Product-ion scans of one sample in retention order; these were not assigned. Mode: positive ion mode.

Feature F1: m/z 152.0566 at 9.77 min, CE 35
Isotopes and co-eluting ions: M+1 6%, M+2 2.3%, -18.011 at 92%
strong (>30%): 58.0658 59.0737 88.8631 126.0917

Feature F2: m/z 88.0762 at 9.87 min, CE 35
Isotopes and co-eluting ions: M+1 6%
strong (>30%): 72.0814
medium (5-30%): 70.0659
weak (<5%): 63.0815 80.9666

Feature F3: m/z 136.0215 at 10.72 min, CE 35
strong (>30%): 66.8915 86.9429 96.0445 110.0602 117.0134

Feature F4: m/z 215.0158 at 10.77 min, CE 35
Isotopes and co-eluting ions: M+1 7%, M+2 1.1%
strong (>30%): 215.0162
medium (5-30%): 54.8792 58.3801 67.3572 67.5361 84.0813 109.1730 112.3103

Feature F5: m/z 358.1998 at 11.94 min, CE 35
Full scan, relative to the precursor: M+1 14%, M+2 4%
strong (>30%): 212.0951
weak (<5%): 90.0918

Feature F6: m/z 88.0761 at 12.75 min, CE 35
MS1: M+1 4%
strong (>30%): 88.0762
medium (5-30%): 70.0658
weak (<5%): 74.9393

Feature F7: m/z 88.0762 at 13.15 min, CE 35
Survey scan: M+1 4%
strong (>30%): 88.0762
medium (5-30%): 70.0658
weak (<5%): 77.0819

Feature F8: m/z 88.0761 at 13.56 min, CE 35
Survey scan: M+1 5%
strong (>30%): 88.0762
medium (5-30%): 70.0658
weak (<5%): 84.1127

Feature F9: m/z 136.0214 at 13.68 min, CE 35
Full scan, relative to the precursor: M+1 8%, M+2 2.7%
strong (>30%): 136.0215
weak (<5%): 61.4165 74.3793 79.8742 89.3891 91.2374

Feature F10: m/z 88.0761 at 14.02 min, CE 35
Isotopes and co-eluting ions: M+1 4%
strong (>30%): 88.0762
medium (5-30%): 70.0658
weak (<5%): 59.0111

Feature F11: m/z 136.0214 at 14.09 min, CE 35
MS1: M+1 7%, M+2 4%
strong (>30%): 136.0216
weak (<5%): 61.0565 91.0542

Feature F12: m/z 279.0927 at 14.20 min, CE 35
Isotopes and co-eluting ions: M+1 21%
strong (>30%): 219.0571 279.0934
medium (5-30%): 149.0235
weak (<5%): 127.9357 242.0721

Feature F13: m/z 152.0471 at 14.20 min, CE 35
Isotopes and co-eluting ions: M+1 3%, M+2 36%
strong (>30%): 152.0473
medium (5-30%): 58.0658 59.0736

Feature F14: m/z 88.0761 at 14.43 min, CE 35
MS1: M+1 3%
strong (>30%): 88.0762
medium (5-30%): 70.0658
weak (<5%): 51.0423

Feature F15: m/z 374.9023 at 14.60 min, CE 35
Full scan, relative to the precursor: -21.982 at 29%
strong (>30%): 51.8131 73.6277 81.8515 91.2333 91.2385 147.4428 165.9873 186.4383 314.5920 341.9269 347.7065

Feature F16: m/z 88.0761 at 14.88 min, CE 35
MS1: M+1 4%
strong (>30%): 88.0762
medium (5-30%): 70.0658
weak (<5%): 50.0545 79.0073

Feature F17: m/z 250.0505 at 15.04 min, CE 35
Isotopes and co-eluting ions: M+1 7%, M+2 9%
strong (>30%): 100.9678 144.8844 160.9667 250.0487

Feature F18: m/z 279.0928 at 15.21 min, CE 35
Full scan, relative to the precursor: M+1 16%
strong (>30%): 219.0567 279.0932
medium (5-30%): 149.0234
weak (<5%): 50.9371 163.8784

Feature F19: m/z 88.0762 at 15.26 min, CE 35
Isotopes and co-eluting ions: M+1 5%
strong (>30%): 88.0762
medium (5-30%): 70.0658
weak (<5%): 79.0450

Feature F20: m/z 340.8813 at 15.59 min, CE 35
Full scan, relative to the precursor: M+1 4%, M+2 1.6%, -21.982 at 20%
strong (>30%): 128.9536
weak (<5%): 234.9177

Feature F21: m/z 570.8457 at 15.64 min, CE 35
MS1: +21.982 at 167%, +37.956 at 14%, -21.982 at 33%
strong (>30%): 128.9536
medium (5-30%): 204.0010 207.2072 262.0110 340.8817

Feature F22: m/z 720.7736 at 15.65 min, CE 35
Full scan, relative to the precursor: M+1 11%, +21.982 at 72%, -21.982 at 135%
strong (>30%): 128.9535
medium (5-30%): 96.9041 152.9918 266.7528 403.9787
weak (<5%): 158.1732

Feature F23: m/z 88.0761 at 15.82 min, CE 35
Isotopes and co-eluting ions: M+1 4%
strong (>30%): 88.0762
medium (5-30%): 70.0658
weak (<5%): 53.8937 58.0721

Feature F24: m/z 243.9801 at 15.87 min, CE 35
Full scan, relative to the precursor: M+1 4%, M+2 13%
strong (>30%): 59.1036 66.4891 67.4472 124.4635 171.6655 198.0471

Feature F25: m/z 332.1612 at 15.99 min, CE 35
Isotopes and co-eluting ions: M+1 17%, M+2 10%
strong (>30%): 54.0831 83.8866 96.9543 212.0896

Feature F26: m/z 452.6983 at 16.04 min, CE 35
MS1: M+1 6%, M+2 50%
strong (>30%): 176.8753
medium (5-30%): 91.2358
weak (<5%): 54.0501 60.1704 71.4463 82.7954 87.3660 107.2010 134.4532

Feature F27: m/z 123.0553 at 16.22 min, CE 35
strong (>30%): 123.0554
medium (5-30%): 81.0703

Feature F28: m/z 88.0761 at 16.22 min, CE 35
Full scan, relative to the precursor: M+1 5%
strong (>30%): 88.0762
medium (5-30%): 70.0658

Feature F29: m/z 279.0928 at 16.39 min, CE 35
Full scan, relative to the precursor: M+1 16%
strong (>30%): 219.0570 279.0931
medium (5-30%): 149.0238
weak (<5%): 106.0068

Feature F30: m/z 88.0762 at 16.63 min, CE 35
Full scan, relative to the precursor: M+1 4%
strong (>30%): 88.0762
medium (5-30%): 70.0658

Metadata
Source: Mus musculus
Mass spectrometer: Thermo Q Exactive Orbitrap
Genotype: wild type
Material: placenta
Method: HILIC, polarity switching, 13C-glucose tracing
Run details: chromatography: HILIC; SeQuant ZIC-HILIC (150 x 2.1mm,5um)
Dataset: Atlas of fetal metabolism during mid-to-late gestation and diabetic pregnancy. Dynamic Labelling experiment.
